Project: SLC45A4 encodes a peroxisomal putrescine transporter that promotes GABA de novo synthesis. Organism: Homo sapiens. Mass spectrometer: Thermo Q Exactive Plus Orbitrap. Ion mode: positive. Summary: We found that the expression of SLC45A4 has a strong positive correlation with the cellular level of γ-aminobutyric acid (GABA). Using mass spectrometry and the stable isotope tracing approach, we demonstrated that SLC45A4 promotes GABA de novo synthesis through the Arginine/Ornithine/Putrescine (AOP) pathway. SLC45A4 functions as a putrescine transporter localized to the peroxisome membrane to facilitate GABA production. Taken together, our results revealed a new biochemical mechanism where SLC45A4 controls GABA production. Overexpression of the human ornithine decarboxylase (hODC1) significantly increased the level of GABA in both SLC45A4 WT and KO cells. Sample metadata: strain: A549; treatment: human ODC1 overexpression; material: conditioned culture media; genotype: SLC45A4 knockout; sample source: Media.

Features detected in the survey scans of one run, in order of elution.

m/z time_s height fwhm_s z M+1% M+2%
222.113 186 4.4e4 40 - - -
233.100 187 6.7e4 5 - - -
158.981 187 4.1e4 27 - - -
714.028 187 3.9e4 5 - - -
215.983 187 9.1e4 26 - - -
156.088 187 4.3e4 10 - - -
115.062 187 3.9e4 14 - - -
168.961 187 3.9e4 17 - - -
228.196 187 3.8e4 26 - - -
138.030 188 2.2e5 22 - - -
144.040 188 1.9e5 22 - - -
222.062 188 5.8e4 22 - - -
118.061 188 4.6e4 20 - - -
232.066 188 4.5e4 8 - - -
214.036 188 5.4e4 9 - - -
579.908 188 1.9e5 7 - - -
141.041 188 1.6e5 22 - - -
718.022 188 9.1e4 8 - - -
250.057 188 8.8e4 8 - - -
716.025 188 7.2e4 8 - - -
567.942 188 4.7e4 7 - - -
528.180 188 4.0e4 7 - - -
249.073 189 1.4e5 7 - - -
217.979 189 5.3e4 31 - - -
220.118 189 4.2e4 52 - - -
251.041 189 4.7e4 19 - - -
211.118 189 6.1e4 11 - - -
302.196 191 3.9e4 22 - - -
304.285 191 3.9e4 23 - - -
305.157 191 4.2e4 19 - - -
150.113 192 1.3e5 15 - - -
712.068 192 1.0e5 14 - - -
552.060 192 6.8e4 16 - - -
719.058 193 1.6e5 18 - - -
338.050 193 1.5e5 18 - - -
340.047 193 1.2e5 18 - - -
551.062 193 5.5e4 13 - - -
342.044 193 4.6e4 18 - - -
252.171 193 4.3e4 18 - - -
874.073 193 4.0e4 8 1 70 -
350.327 193 5.4e4 197 - - -
446.054 194 9.5e4 17 - - -
256.263 194 6.1e4 31 - - -
597.913 195 2.2e5 2 - - -
576.910 195 2.0e5 1 - - -
614.939 195 1.9e5 2 - - -
214.988 195 1.5e5 2 - - -
595.933 195 1.5e5 1 - - -
550.915 195 8.7e4 1 - - -
554.057 195 6.1e4 16 - - -
499.057 195 4.8e4 16 - - -
501.054 195 3.9e4 11 - - -
256.014 195 5.1e4 2 - - -
177.044 196 4.3e4 16 - - -
716.061 196 7.9e4 16 - - -
710.070 196 5.0e4 13 - - -
336.053 198 6.8e4 19 - - -
391.054 198 4.4e4 15 - - -
721.055 198 5.1e4 18 - - -
179.041 198 4.0e4 14 - - -
393.050 198 3.9e4 11 - - -
444.057 199 8.0e4 17 - - -
180.095 199 3.8e4 38 - - -
448.051 200 5.2e4 18 - - -
103.132 200 4.0e4 14 - - -
591.938 200 2.0e5 1 - - -
478.860 200 8.7e4 3 - - -
573.911 200 8.0e4 6 - - -
550.914 201 1.3e5 4 - - -
555.890 201 1.3e5 5 - - -
707.075 201 8.8e4 17 - - -
567.941 201 7.9e4 3 - - -
612.943 201 7.2e4 5 1 54 -
668.822 201 4.8e4 2 - - -
284.295 201 4.4e4 23 - - -
322.213 201 3.8e4 62 - - -
488.395 201 5.4e4 118 - - -
174.957 202 6.9e4 27 - - -
196.035 202 4.0e4 7 - - -
369.223 202 3.8e4 21 - - -
227.106 203 1.1e5 13 - - -
232.047 203 6.6e4 43 - - -
211.079 203 4.2e4 13 - - -
293.196 203 4.0e4 82 - - -
297.123 203 1.7e5 8 - - -
143.056 204 8.7e4 27 - - -
282.118 204 4.0e4 77 - - -
116.046 204 8.6e4 13 - - -
212.084 204 7.4e4 12 - - -
344.207 204 4.1e4 26 - - -
183.051 205 9.5e4 11 - - -
720.019 205 7.6e4 11 - - -
241.095 205 6.3e4 15 - - -
184.035 205 4.2e4 20 - - -
95.024 205 4.1e4 99 - - -
185.129 205 4.1e4 11 - - -
179.056 205 3.8e4 6 - - -
221.078 205 1.4e5 10 - - -
254.117 205 8.6e4 8 - - -
198.062 205 6.5e4 8 - - -
143.082 205 3.8e4 5 - - -
255.137 206 5.9e4 7 - - -
203.068 206 2.0e5 10 - - -
113.035 206 7.4e4 23 - - -
96.056 206 3.8e4 9 - - -
139.061 206 1.6e5 27 - - -
140.045 206 6.8e4 27 - - -
198.011 207 1.3e5 30 - - -
269.128 207 1.2e5 7 - - -
182.067 207 8.8e4 17 - - -
158.056 207 7.1e4 23 - - -
223.046 207 4.8e4 21 - - -
650.396 207 4.5e4 9 - - -
248.035 207 4.5e4 7 - - -
714.027 207 4.2e4 7 - - -
158.097 207 4.2e4 139 - - -
207.018 207 4.1e4 40 - - -
182.102 207 3.9e4 10 - - -
137.046 207 2.1e5 39 - - -
156.984 207 1.2e5 30 - - -
127.123 207 4.9e4 136 - - -
722.016 207 4.6e4 13 - - -
168.138 207 3.9e4 5 - - -
274.201 207 1.1e5 11 - - -
188.128 207 6.0e4 10 - - -
178.986 207 4.0e4 21 - - -
243.064 208 5.2e4 21 - - -
130.061 208 5.1e4 38 - - -
155.076 208 3.9e4 8 - - -
416.249 208 3.9e4 10 - - -
88.040 208 3.9e4 75 - - -
302.196 208 3.8e4 13 - - -
297.217 208 1.1e5 17 - - -
189.074 208 8.7e4 9 - - -
179.118 208 3.9e4 13 - - -
200.128 208 9.5e4 25 - - -
174.113 208 4.5e4 51 - - -
214.943 209 5.9e4 15 - - -
392.264 209 4.3e4 9 - - -
157.076 210 5.4e4 8 - - -
126.066 211 3.8e4 24 - - -
98.072 211 6.1e4 131 - - -
593.938 211 5.4e4 3 - - -
589.962 211 5.0e4 3 - - -
216.940 211 4.5e4 10 - - -
573.911 211 4.3e4 3 - - -
323.197 211 4.2e4 57 - - -
197.961 211 3.9e4 11 - - -
474.291 211 3.9e4 18 - - -
301.056 212 4.9e4 35 - - -
82.945 212 7.2e4 22 - - -
201.073 212 1.2e5 35 - - -
121.040 212 4.1e4 64 - - -
199.073 214 4.0e4 36 - - -
231.084 216 1.1e5 61 - - -
369.223 216 4.0e4 26 - - -
275.110 216 5.5e4 45 - - -
589.961 216 4.6e4 2 - - -
668.822 216 4.3e4 4 - - -
202.144 216 4.0e4 21 - - -
650.396 218 5.7e4 91 - - -
146.081 218 4.5e4 34 - - -
135.114 219 5.6e4 7 - - -
555.890 219 1.4e5 6 - - -
612.942 219 9.9e4 7 - - -
185.021 219 6.0e4 38 - - -
577.872 219 5.8e4 15 - - -
512.895 219 5.4e4 6 - - -
495.868 219 5.3e4 9 - - -
573.911 219 4.8e4 6 - - -
345.231 219 4.2e4 15 - - -
403.101 219 3.9e4 29 - - -
588.959 219 2.2e5 2 - - -
550.915 219 1.1e5 7 - - -
567.942 219 8.3e4 2 - - -
164.092 221 7.2e4 15 - - -
595.935 221 1.9e5 2 - - -
256.014 221 7.5e4 36 - - -
203.995 221 4.9e4 32 - - -
512.895 221 4.4e4 13 - - -
620.885 221 4.4e4 9 - - -
574.913 221 4.1e4 4 - - -
495.868 221 4.0e4 4 - - -
138.055 222 1.0e5 12 - - -
232.154 222 4.2e4 14 - - -
121.084 223 1.1e5 14 - - -
103.055 224 1.0e5 13 - - -
586.964 224 4.3e4 2 - - -
573.911 224 4.2e4 8 - - -
392.288 224 3.9e4 36 - - -
593.938 225 3.9e4 3 - - -
400.254 229 3.8e4 22 - - -
184.057 231 3.9e4 18 - - -
338.108 232 5.5e4 31 - - -
204.994 233 6.1e4 36 - - -
176.997 234 8.6e4 35 - - -
183.062 234 4.3e4 32 - - -
200.005 234 2.1e5 38 - - -
180.978 234 5.3e4 29 - - -
159.970 234 5.1e4 41 - - -
139.988 234 1.7e5 41 - - -
200.034 234 8.7e4 27 - - -
181.015 235 5.4e4 43 - - -
239.978 236 5.9e4 26 - - -
222.005 236 1.5e5 28 - - -
140.068 236 4.1e4 27 - - -
258.030 236 4.2e4 33 - - -
619.882 237 2.3e5 2 - - -
588.959 237 2.2e5 2 - - -
214.988 237 2.0e5 5 - - -
555.890 237 1.5e5 2 - - -
612.941 237 1.2e5 2 - - -
550.915 237 9.9e4 2 - - -
478.860 237 8.3e4 2 - - -
577.872 237 7.5e4 2 - - -
595.912 237 7.4e4 2 - - -
567.942 237 5.7e4 8 - - -
302.196 237 5.5e4 14 - - -
573.911 237 4.9e4 4 - - -
657.945 237 4.9e4 2 - - -
495.868 237 4.8e4 3 - - -
115.062 237 1.2e5 8 - - -
184.046 237 4.6e4 37 - - -
132.150 239 4.7e4 3 - - -
176.066 239 3.9e4 12 - - -
87.100 240 1.5e5 14 - - -
358.162 240 4.2e4 13 - - -
402.211 240 3.9e4 4 - - -
289.293 241 4.2e4 54 - - -
335.181 241 5.7e4 14 - - -
94.066 241 4.3e4 41 - - -
721.507 241 4.5e4 2 - - -
401.207 242 1.5e5 8 - - -
133.099 242 6.4e4 14 - - -
378.129 242 4.9e4 14 - - -
345.231 242 4.3e4 20 - - -
89.048 242 8.6e4 7 - - -
581.918 243 4.7e4 4 - - -
120.104 243 4.1e4 4 - - -
482.405 243 3.9e4 36 - - -
363.118 244 5.8e4 17 - - -
152.203 244 4.6e4 19 - - -
121.125 246 5.7e4 6 - - -
492.317 247 1.1e5 12 - - -
420.270 247 4.0e4 4 - - -
242.100 248 5.4e4 61 - - -
406.280 249 1.5e5 37 - - -
250.165 249 7.6e4 7 - - -
163.100 252 3.9e4 13 - - -
393.266 252 5.0e4 36 - - -
182.139 252 4.8e4 137 - - -
100.051 253 5.5e4 18 - - -
197.968 253 5.4e4 113 - - -
598.910 254 5.0e4 4 - - -
163.983 254 4.4e4 113 - - -
99.056 254 6.8e4 186 - - -
595.933 254 5.3e4 2 - - -
345.231 255 4.4e4 17 - - -
268.175 255 4.1e4 44 - - -
195.186 255 3.9e4 6 - - -
291.253 255 3.9e4 28 - - -
148.114 255 1.2e5 6 - - -
385.210 255 9.2e4 27 - - -
247.154 255 4.6e4 19 - - -
225.196 255 4.2e4 193 - - -
606.871 255 3.8e4 3 - - -
265.177 255 8.1e4 80 - - -
238.180 255 7.5e4 50 - - -
141.102 255 4.4e4 160 - - -
322.213 255 4.4e4 31 - - -
415.277 255 4.2e4 7 - - -
300.113 256 5.2e4 24 - - -
227.991 256 4.3e4 42 - - -
541.891 256 1.1e5 7 - - -
267.172 256 4.7e4 30 - - -
550.875 256 4.3e4 4 - - -
672.408 256 4.0e4 5 - - -
209.129 256 3.8e4 15 - - -
239.089 256 1.1e5 26 - - -
643.928 256 5.3e4 6 - - -
93.022 256 5.2e4 57 - - -
157.170 256 5.0e4 58 - - -
131.057 256 4.0e4 53 - - -
392.287 256 3.9e4 2 - - -
353.117 257 1.5e5 18 - - -
179.128 257 4.4e4 51 - - -
135.067 257 3.9e4 4 - - -
317.209 257 5.3e4 27 - - -
446.260 257 4.7e4 18 - - -
304.285 257 4.0e4 43 - - -
338.108 258 1.0e5 24 - - -
192.123 258 9.7e4 10 - - -
402.234 258 6.8e4 25 - - -
595.913 258 4.5e4 10 - - -
496.304 258 5.0e4 44 - - -
172.058 258 9.3e4 29 - - -
438.379 258 5.3e4 201 - - -
203.934 258 4.6e4 72 - - -
180.095 258 4.0e4 27 - - -
128.954 259 8.3e4 27 - - -
262.113 259 6.0e4 23 - - -
103.132 260 4.6e4 72 - - -
437.290 260 4.1e4 9 - - -
166.098 261 5.6e4 109 - - -
229.068 261 3.9e4 8 - - -
224.186 262 5.8e4 136 - - -
90.092 262 1.4e5 23 - - -
179.118 262 4.7e4 96 - - -
415.278 262 3.8e4 7 - - -
101.071 262 1.9e5 24 - - -
157.083 263 4.5e4 23 - - -
195.186 263 3.8e4 12 - - -
100.087 264 6.0e4 40 - - -
126.066 264 4.6e4 63 - - -
257.100 264 2.3e5 47 - - -
399.178 264 1.1e5 37 - - -
221.139 264 8.6e4 29 - - -
111.067 264 7.9e4 33 - - -
393.298 265 1.3e5 37 - - -
358.207 265 1.2e5 23 - - -
214.253 265 3.9e4 17 - - -
102.067 265 2.3e5 127 - - -
121.040 265 4.9e4 69 - - -
174.113 265 4.6e4 82 - - -
601.924 265 3.9e4 2 - - -
206.129 266 4.6e4 51 - - -
392.264 266 1.1e5 38 - - -
219.110 266 9.1e4 41 - - -
203.223 266 6.6e4 19 - - -
474.249 266 6.3e4 10 - - -
363.117 266 5.3e4 16 - - -
183.077 266 5.0e4 47 - - -
441.297 266 4.7e4 22 - - -
120.102 266 4.3e4 12 - - -
264.253 267 5.3e4 37 - - -
167.107 267 4.2e4 25 - - -
204.102 267 4.0e4 35 - - -
146.081 267 3.8e4 24 - - -
156.088 267 9.1e4 40 - - -
156.102 267 4.8e4 175 - - -
586.907 268 1.2e5 3 - - -
569.880 268 1.2e5 4 - - -
207.159 268 9.5e4 30 - - -
493.320 268 8.7e4 13 - - -
198.185 268 5.0e4 95 - - -
572.891 268 4.8e4 3 - - -
172.097 268 4.6e4 143 - - -
210.185 268 4.3e4 14 - - -
115.095 268 4.1e4 20 - - -
256.154 268 4.1e4 22 - - -
167.013 268 8.5e4 16 - - -
332.183 268 4.2e4 24 - - -
146.165 269 2.3e5 15 - - -
226.144 269 6.4e4 44 - - -
152.203 269 6.2e4 18 - - -
306.264 269 5.0e4 29 - - -
176.066 269 4.9e4 9 - - -
198.149 269 4.3e4 40 - - -
174.149 269 4.3e4 20 - - -
314.181 269 2.3e5 14 1 13 -
217.107 269 1.7e5 32 - - -
148.097 269 1.2e5 37 - - -
133.099 269 7.9e4 12 - - -
235.154 269 6.4e4 37 - - -
88.040 269 5.2e4 53 - - -
202.144 269 4.8e4 117 - - -
266.160 269 4.2e4 17 - - -
158.118 269 1.1e5 15 - - -
252.181 269 4.8e4 36 - - -
123.081 269 4.7e4 20 - - -
482.406 269 4.4e4 5 - - -
185.081 270 5.6e4 15 - - -
115.076 270 5.5e4 36 - - -
186.113 270 4.5e4 54 - - -
226.180 270 1.7e5 57 - - -
156.138 270 1.2e5 47 - - -
101.060 270 6.1e4 67 - - -
192.138 270 5.8e4 34 - - -
168.138 270 4.6e4 18 - - -
158.190 270 4.5e4 17 - - -
95.024 270 4.3e4 90 - - -
245.095 270 9.3e4 6 - - -
164.079 270 7.2e4 68 - - -
84.056 270 5.0e4 50 - - -
205.033 270 4.3e4 69 - - -
135.003 271 9.5e4 6 - - -
235.118 271 7.3e4 24 - - -
130.061 271 5.4e4 104 - - -
213.160 271 4.2e4 53 - - -
202.084 271 2.2e5 81 - - -
315.123 271 1.9e5 19 1 22 -
372.223 271 9.1e4 17 - - -
252.171 271 7.7e4 23 - - -
185.129 271 5.4e4 54 - - -
680.479 271 4.9e4 6 - - -
284.185 271 4.7e4 46 - - -
378.129 271 4.7e4 11 - - -
278.211 271 4.6e4 36 - - -
247.227 271 4.5e4 43 - - -
392.287 271 4.5e4 13 - - -
